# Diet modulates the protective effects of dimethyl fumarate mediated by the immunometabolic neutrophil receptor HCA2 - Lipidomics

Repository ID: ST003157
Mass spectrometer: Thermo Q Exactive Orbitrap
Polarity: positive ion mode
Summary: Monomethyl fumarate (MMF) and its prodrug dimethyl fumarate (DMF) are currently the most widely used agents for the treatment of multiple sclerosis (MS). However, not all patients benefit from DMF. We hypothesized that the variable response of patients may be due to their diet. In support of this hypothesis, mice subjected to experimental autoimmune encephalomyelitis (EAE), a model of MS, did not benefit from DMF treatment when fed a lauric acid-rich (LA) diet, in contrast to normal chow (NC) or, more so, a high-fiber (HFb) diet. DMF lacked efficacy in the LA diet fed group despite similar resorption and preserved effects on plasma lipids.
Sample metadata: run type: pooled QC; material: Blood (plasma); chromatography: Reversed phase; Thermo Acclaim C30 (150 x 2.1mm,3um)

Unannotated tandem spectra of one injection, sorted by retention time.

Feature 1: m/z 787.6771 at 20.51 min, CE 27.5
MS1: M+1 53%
(57.0703,103),(57.0732,92),(91.9477,243),(91.9538,370),(184.0740,371),(523.4711,183),(531.4398,132),(537.4927,152),(545.4507,148),(787.6785,1000)

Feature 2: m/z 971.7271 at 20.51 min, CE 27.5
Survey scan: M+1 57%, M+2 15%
(91.9477,211),(91.9541,390),(126.0559,99),(211.9535,126),(212.8471,97),(235.2349,100),(271.7170,121),(273.0838,122),(277.1773,124),(382.3964,141),(418.2159,117),(577.7225,111),(599.5025,117),(903.7473,1000)

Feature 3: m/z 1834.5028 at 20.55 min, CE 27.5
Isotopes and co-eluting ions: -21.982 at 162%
(134.5853,139),(147.3250,138),(181.4398,161),(194.5248,163),(199.8323,165),(339.2913,207),(373.0843,206),(867.5576,231),(927.7452,957),(929.7580,640),(935.6284,282),(953.7637,1000),(979.7811,316)

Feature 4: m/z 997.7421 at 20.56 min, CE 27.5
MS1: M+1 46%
(79.0092,73),(91.9539,255),(238.1951,86),(411.2139,93),(457.8622,99),(568.3042,105),(574.8354,86),(625.5096,106),(929.7600,1000)

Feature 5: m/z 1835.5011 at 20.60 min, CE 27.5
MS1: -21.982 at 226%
(160.8907,201),(383.5181,252),(401.3676,280),(424.9659,257),(459.2155,326),(559.9007,316),(903.7341,557),(953.7595,1000),(954.7457,370),(1113.5673,319),(1122.0497,322)

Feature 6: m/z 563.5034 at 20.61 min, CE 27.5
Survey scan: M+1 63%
(57.0703,930),(67.0546,474),(69.0701,430),(71.0857,754),(81.0701,698),(83.0857,593),(85.1015,291),(91.9483,314),(91.9533,631),(95.0860,1000),(97.1015,468),(109.1017,731),(111.1176,350),(121.1010,278),(123.1177,372),(400.7164,279),(419.4359,278),(563.4989,649)

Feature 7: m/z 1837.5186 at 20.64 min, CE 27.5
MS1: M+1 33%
(129.0712,209),(135.5322,238),(169.4573,229),(220.4066,242),(269.4700,235),(376.9692,285),(406.7659,282),(607.4639,377),(929.7615,1000),(930.7647,634),(1066.7842,429),(1154.9656,400),(1309.4740,380)

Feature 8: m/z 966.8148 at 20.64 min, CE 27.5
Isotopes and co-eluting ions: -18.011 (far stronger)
(71.0140,79),(91.9509,1000),(315.0285,98),(396.0295,125),(407.4196,103),(628.2267,129)

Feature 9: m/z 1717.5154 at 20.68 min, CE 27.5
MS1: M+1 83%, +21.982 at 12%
(121.1013,14),(248.2382,11),(265.2516,23),(349.6415,12),(371.6741,14),(546.2520,15),(570.5525,43),(577.5222,27),(592.5325,43),(601.5238,94),(602.5248,27),(603.5346,70),(604.5356,20),(616.3619,13),(623.5030,164),(625.5186,77),(647.4990,26),(648.5098,17),(834.7550,279),(835.7635,50),(836.7573,19),(903.7439,162),(904.7472,244),(905.6071,12),(905.7587,1000),(906.7647,33),(1391.5787,17)

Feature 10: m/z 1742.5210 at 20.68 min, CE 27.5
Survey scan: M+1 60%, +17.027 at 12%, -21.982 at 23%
(129.3657,16),(130.0675,17),(133.0840,21),(138.8625,17),(171.1263,16),(222.9324,21),(327.2252,24),(410.2921,26),(524.9489,27),(592.5331,38),(599.5000,30),(603.5397,59),(625.5198,81),(626.5331,35),(645.4827,44),(647.5027,91),(648.5175,46),(649.5222,45),(834.7564,129),(835.7600,62),(863.4501,32),(881.7581,33),(929.7596,1000),(930.7634,636),(930.9356,46)

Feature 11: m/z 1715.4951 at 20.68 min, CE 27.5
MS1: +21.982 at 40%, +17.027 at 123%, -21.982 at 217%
(121.1010,55),(123.1169,37),(135.1171,69),(137.1328,32),(149.1325,55),(151.1482,31),(189.1051,34),(245.2248,30),(263.2383,54),(265.2533,131),(294.8875,36),(339.2908,72),(340.2928,48),(523.4731,61),(524.4796,140),(570.5502,297),(571.5517,314),(572.5553,114),(592.5355,67),(599.5042,147),(601.5208,561),(602.5244,772),(603.5322,592),(604.5389,389),(605.5449,152),(606.5444,54),(619.1121,48),(625.5194,49),(647.5027,69),(690.2451,44),(778.6533,57),(834.7559,452),(835.7603,136),(881.7793,54),(903.7431,1000),(903.9200,66)

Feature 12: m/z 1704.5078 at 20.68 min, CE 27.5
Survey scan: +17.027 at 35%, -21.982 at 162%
(135.1170,130),(160.3407,157),(218.3870,165),(275.3767,186),(339.2919,211),(549.4836,471),(570.0008,229),(575.5126,265),(577.5203,1000),(599.5120,229),(834.7565,554),(891.7439,385)

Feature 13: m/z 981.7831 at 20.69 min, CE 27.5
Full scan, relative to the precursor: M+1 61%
(91.9511,517),(180.1130,131),(220.2210,113),(623.5034,145),(625.5110,162),(699.5287,245),(981.7845,1000)

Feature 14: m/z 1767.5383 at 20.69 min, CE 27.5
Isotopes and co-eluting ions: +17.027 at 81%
(153.1187,45),(177.0994,50),(195.1203,52),(298.3709,61),(381.2588,73),(401.6167,68),(668.6180,78),(673.5271,78),(955.7750,1000),(956.7811,566),(1637.2056,90)

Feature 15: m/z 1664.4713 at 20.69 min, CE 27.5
(121.1012,57),(123.1174,68),(135.1164,89),(149.1323,64),(202.0142,54),(206.9523,53),(225.2218,101),(361.0267,68),(420.2273,71),(459.3162,69),(471.8874,76),(523.4758,247),(524.4764,334),(525.4819,97),(549.4894,457),(550.4904,426),(551.4954,335),(569.5453,102),(570.5503,406),(571.5515,634),(572.5566,439),(573.5574,88),(575.5076,189),(576.5107,240),(577.5122,359),(578.5222,323),(579.5284,198),(605.5463,111),(819.6597,85),(833.7491,450),(834.7615,185),(853.7286,1000),(1300.1938,76)

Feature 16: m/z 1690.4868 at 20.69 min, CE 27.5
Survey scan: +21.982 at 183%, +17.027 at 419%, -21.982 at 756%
(121.1013,96),(123.1166,48),(135.1167,75),(137.1327,69),(156.2736,57),(217.8703,53),(225.2220,82),(238.9293,49),(247.2405,56),(265.2539,115),(300.5771,57),(384.2664,60),(384.9325,65),(523.4728,145),(524.4761,159),(525.4796,136),(570.5466,341),(571.5536,565),(572.5566,299),(573.5625,87),(575.5030,432),(576.5078,651),(577.5137,538),(578.5242,302),(579.5269,246),(597.4854,128),(601.5231,242),(602.5252,303),(603.5331,323),(604.5389,224),(605.5433,118),(833.7531,261),(834.7604,135),(877.7310,209),(878.7295,176),(879.7442,1000)

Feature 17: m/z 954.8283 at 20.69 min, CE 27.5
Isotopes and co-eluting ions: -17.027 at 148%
(67.0545,480),(69.0701,431),(81.0702,1000),(83.8757,345),(91.9500,875),(93.0697,473),(95.0855,587),(96.0892,461),(107.0858,432),(120.8969,354),(121.1021,397),(151.1683,361),(166.1259,440),(176.8737,350),(201.2501,400),(674.6909,445)

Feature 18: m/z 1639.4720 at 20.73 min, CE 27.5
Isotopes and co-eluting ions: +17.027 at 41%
(124.5085,27),(132.9616,21),(156.8020,24),(244.2521,35),(311.3178,35),(378.1215,39),(479.6904,39),(523.4749,154),(545.4592,102),(549.4885,74),(570.5527,147),(571.4708,58),(577.5187,53),(592.5290,168),(599.5059,53),(827.7119,912),(833.7427,78),(834.7564,1000)

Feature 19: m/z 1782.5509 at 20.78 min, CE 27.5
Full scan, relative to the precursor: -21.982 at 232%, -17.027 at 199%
(123.1166,71),(135.1173,94),(149.1329,69),(196.5774,83),(203.0149,69),(232.7514,89),(265.2551,153),(291.3083,78),(327.3151,86),(575.5089,380),(577.5212,1000),(578.5209,183),(601.5249,270),(603.5386,374),(604.5355,138),(625.5227,187),(813.8764,110),(827.8422,97),(1063.7051,116),(1268.4088,112)

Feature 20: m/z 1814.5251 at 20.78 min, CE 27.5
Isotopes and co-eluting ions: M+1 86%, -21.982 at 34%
(144.3207,82),(182.9828,103),(212.6210,95),(244.8738,104),(294.7032,123),(349.4477,118),(558.9104,131),(601.5227,194),(623.5096,219),(651.5280,150),(673.5217,216),(674.5283,150),(815.8826,156),(879.7442,212),(880.7487,183),(905.7628,835),(906.7626,197),(929.7561,345),(930.7568,762),(931.7725,1000),(955.7688,570),(956.7768,982),(1087.8005,167),(1114.9677,171)

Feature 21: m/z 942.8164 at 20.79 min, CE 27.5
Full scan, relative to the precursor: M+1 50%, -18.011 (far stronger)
(90.0968,164),(91.9487,360),(91.9545,431),(264.2698,1000),(348.0635,238)

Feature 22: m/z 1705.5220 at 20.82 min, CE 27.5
(119.0851,18),(121.1013,31),(123.1166,80),(135.1167,64),(137.1327,50),(147.1164,21),(149.1320,40),(151.1479,39),(163.1485,18),(165.1637,19),(175.1485,18),(189.1642,20),(237.2227,27),(239.2377,86),(245.2278,40),(263.2381,86),(265.2529,80),(281.4665,20),(313.2761,64),(339.2924,48),(523.4736,33),(549.4923,166),(550.4942,64),(551.5048,230),(552.5093,65),(575.5051,1000),(576.5072,328),(577.5210,550),(578.5232,238),(601.5201,626),(602.5233,195),(603.5352,177),(604.5436,70),(1077.5610,27),(1121.3527,24),(1147.4763,28)

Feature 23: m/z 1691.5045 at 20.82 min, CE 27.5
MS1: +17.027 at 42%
(135.5692,14),(145.5302,14),(272.4358,22),(297.4157,24),(383.3159,26),(426.7503,21),(575.5068,39),(576.5151,35),(577.5195,60),(592.5340,60),(593.5354,33),(597.4895,96),(598.4927,45),(599.5023,66),(601.5248,61),(623.5040,113),(624.5060,41),(661.4550,26),(834.7554,333),(835.7603,193),(879.5964,24),(879.7444,1000),(880.5760,39),(880.7473,719),(1058.5486,27)

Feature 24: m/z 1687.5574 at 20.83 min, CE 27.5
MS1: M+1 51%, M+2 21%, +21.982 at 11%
(121.1011,103),(123.1171,72),(135.1170,93),(149.1322,70),(150.7082,46),(154.9574,41),(164.3082,41),(185.6552,42),(187.5020,44),(225.2225,79),(247.2417,85),(263.2378,96),(265.2531,93),(279.9484,49),(284.9483,50),(324.5586,49),(479.4533,62),(498.5765,67),(523.4732,302),(524.4786,174),(569.5381,96),(570.5476,903),(571.5542,287),(575.5054,1000),(576.5082,348),(577.5208,826),(578.5254,310),(601.5214,685),(602.5234,362),(841.6040,86),(854.7339,179),(855.7393,98),(880.7539,216),(881.7518,129),(906.7671,74)

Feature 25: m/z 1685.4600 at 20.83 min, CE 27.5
(201.6718,55),(239.6385,61),(254.3054,55),(269.7010,57),(294.0906,54),(575.5050,184),(577.5223,116),(582.5351,76),(597.4929,222),(599.5034,113),(601.5201,162),(623.5048,180),(658.4404,77),(827.7106,359),(828.7207,197),(853.7292,871),(854.7310,556),(867.3161,71),(879.7466,1000),(880.7455,690),(905.7615,427),(906.7693,207),(1067.7994,82)

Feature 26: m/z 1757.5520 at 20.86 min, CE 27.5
(121.1014,84),(123.1166,81),(133.1011,47),(135.1167,89),(137.1324,30),(147.1165,26),(151.1484,38),(161.1320,33),(175.1480,33),(182.9439,33),(189.1646,29),(191.1801,34),(235.5530,30),(245.2270,67),(247.2426,33),(263.2376,145),(265.2531,102),(313.2761,40),(337.2746,39),(339.2907,95),(575.5048,543),(576.5108,117),(577.5208,506),(578.5219,161),(599.5047,219),(600.5127,67),(601.5206,1000),(602.5245,308),(603.5369,655),(604.5393,265),(627.5362,83),(628.5391,41),(1292.8794,44)

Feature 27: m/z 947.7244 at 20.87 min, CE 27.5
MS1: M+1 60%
(91.9489,235),(91.9553,111),(102.0049,66),(328.9746,76),(575.5009,100),(578.9106,76),(623.5005,150),(879.7452,1000),(938.4491,81)

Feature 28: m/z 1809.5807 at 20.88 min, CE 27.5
(135.1164,196),(160.2420,125),(191.4555,148),(215.4724,184),(258.8748,204),(339.2892,359),(517.3481,241),(577.5213,446),(594.8048,243),(601.5267,576),(603.5336,1000),(627.5333,440),(653.5604,308),(1622.4181,285)

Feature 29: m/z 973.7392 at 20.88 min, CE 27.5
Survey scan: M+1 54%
(91.9476,162),(91.9537,317),(257.7437,86),(458.1758,110),(460.7368,89),(478.4485,86),(603.5282,93),(623.4968,119),(809.8389,87),(905.6138,85),(905.7605,1000)

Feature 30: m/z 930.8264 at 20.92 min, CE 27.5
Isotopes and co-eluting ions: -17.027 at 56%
(67.0546,611),(69.0703,483),(71.0857,332),(74.0966,630),(76.9255,275),(81.0702,856),(82.0736,289),(83.0858,547),(91.9485,663),(91.9544,675),(93.0702,367),(95.0859,1000),(97.1018,515),(109.1017,553),(110.1049,393),(121.1017,599),(135.1173,509),(143.9666,303),(339.2865,447),(577.5168,448),(580.5350,411),(645.4771,511),(915.8474,347)

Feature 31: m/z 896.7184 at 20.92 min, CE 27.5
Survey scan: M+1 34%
(91.9483,670),(91.9542,1000),(124.9873,333),(245.9860,358),(250.1452,386),(264.2696,544),(352.0804,390),(434.3058,390),(619.6120,398)

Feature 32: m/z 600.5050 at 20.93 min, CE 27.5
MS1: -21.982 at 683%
(67.0546,573),(69.0653,256),(81.0701,1000),(91.9505,835),(95.0858,899),(98.0241,334),(107.0860,390),(176.0789,300),(270.1430,282),(280.0107,356),(335.2733,314),(516.3173,334),(572.8177,371),(600.5115,436)

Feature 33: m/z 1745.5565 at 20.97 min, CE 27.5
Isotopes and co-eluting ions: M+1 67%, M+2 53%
(122.7114,418),(163.2865,466),(193.1040,577),(232.6158,598),(259.5041,593),(269.6551,663),(300.9993,646),(338.6561,708),(534.3997,844),(725.0708,780),(1641.2526,983),(1699.7572,1000)

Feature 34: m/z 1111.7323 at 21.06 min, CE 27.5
(90.9768,1000),(91.9506,573),(158.9646,757),(226.9522,271),(326.2534,226),(867.0679,219)

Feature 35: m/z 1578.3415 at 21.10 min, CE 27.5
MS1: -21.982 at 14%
(113.3629,12),(121.0711,11),(182.5491,16),(265.2549,26),(269.5829,17),(276.5515,16),(297.7723,20),(351.2300,40),(473.0621,22),(537.4426,21),(577.5218,122),(578.5242,74),(595.9254,21),(599.5020,174),(600.5072,87),(603.5389,78),(604.5393,44),(625.5187,135),(626.5261,66),(643.7327,23),(766.9977,24),(881.7584,1000),(882.5869,43),(882.7633,930),(1218.0686,29)

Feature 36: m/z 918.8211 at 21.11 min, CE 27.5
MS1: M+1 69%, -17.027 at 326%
(78.9482,145),(80.0690,126),(91.9493,1000),(184.9855,147),(235.1938,169),(744.8573,218),(916.0356,208)

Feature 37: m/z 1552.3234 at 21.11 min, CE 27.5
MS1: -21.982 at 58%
(195.4595,29),(228.7366,34),(258.3986,34),(501.1452,36),(501.2610,36),(551.5051,48),(577.5170,98),(599.5035,170),(604.5447,38),(855.7443,1000),(1001.6244,48),(1055.4651,54)

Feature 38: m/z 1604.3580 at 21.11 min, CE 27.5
(152.0447,49),(156.0689,46),(164.0589,52),(169.5445,45),(171.1537,44),(195.6856,55),(211.1342,56),(221.5041,58),(487.9191,76),(603.5379,108),(625.5222,225),(861.5191,83),(907.7758,833),(908.7822,1000),(1232.4373,103)

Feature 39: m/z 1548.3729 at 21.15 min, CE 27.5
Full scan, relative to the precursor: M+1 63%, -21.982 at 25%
(152.0573,225),(532.5508,372),(551.5048,402),(551.9609,383),(577.5214,1000),(578.5339,500),(984.8968,444),(986.0014,416),(1330.5088,428)

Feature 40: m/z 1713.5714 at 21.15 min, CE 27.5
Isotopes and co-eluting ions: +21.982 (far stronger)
(120.2110,136),(135.8379,152),(138.4558,177),(147.5441,178),(173.6991,214),(210.0135,233),(269.3873,217),(349.6895,244),(552.4983,278),(577.5219,578),(578.5267,1000),(579.5300,571),(580.5351,321),(604.5446,452),(605.5513,333),(861.7407,294),(1531.9235,426)
